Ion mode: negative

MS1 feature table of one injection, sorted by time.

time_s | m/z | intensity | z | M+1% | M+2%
437 | 745.363 | 2.4e1 | 1 | 62 | -
437 | 143.898 | 1.7e1 | - | - | -
437 | 250.942 | 1.5e1 | - | - | -
437 | 100.937 | 9.9e0 | - | - | -
438 | 140.900 | 1.7e1 | - | - | -
439 | 174.866 | 1.2e1 | - | - | -
440 | 304.785 | 1.1e1 | - | - | -
440 | 401.796 | 6.1e0 | - | - | -
441 | 709.292 | 1.0e1 | - | - | -
441 | 112.987 | 7.1e0 | - | - | -
442 | 248.941 | 2.0e1 | - | - | -
442 | 176.849 | 1.8e1 | - | - | -
442 | 249.111 | 1.8e1 | - | - | -
442 | 619.254 | 1.2e1 | - | - | -
442 | 264.823 | 6.1e0 | - | - | -
443 | 393.103 | 2.4e1 | - | - | -
443 | 476.102 | 1.7e1 | - | - | -
443 | 178.846 | 1.6e1 | - | - | -
443 | 957.363 | 1.3e1 | - | - | -
443 | 137.008 | 1.2e1 | - | - | -
443 | 705.246 | 9.1e0 | - | - | -
444 | 477.097 | 1.6e1 | - | - | -
444 | 315.133 | 1.1e1 | - | - | -
444 | 627.246 | 5.1e0 | - | - | -
445 | 603.242 | 6.1e0 | - | - | -
446 | 251.131 | 2.0e1 | - | - | -
446 | 100.932 | 1.3e1 | - | - | -
448 | 789.393 | 2.3e1 | - | - | -
448 | 143.898 | 2.1e1 | - | - | -
448 | 631.257 | 1.1e1 | - | - | -
449 | 618.251 | 1.6e1 | - | - | -
449 | 142.892 | 1.5e1 | - | - | -
449 | 702.177 | 4.1e0 | - | - | -
450 | 146.900 | 2.5e1 | - | - | -
450 | 689.318 | 2.2e1 | - | - | -
450 | 617.257 | 6.1e0 | - | - | -
452 | 301.790 | 1.0e1 | - | - | -
452 | 103.920 | 7.1e0 | - | - | -
453 | 307.785 | 1.2e1 | - | - | -
455 | 557.295 | 1.4e1 | - | - | -
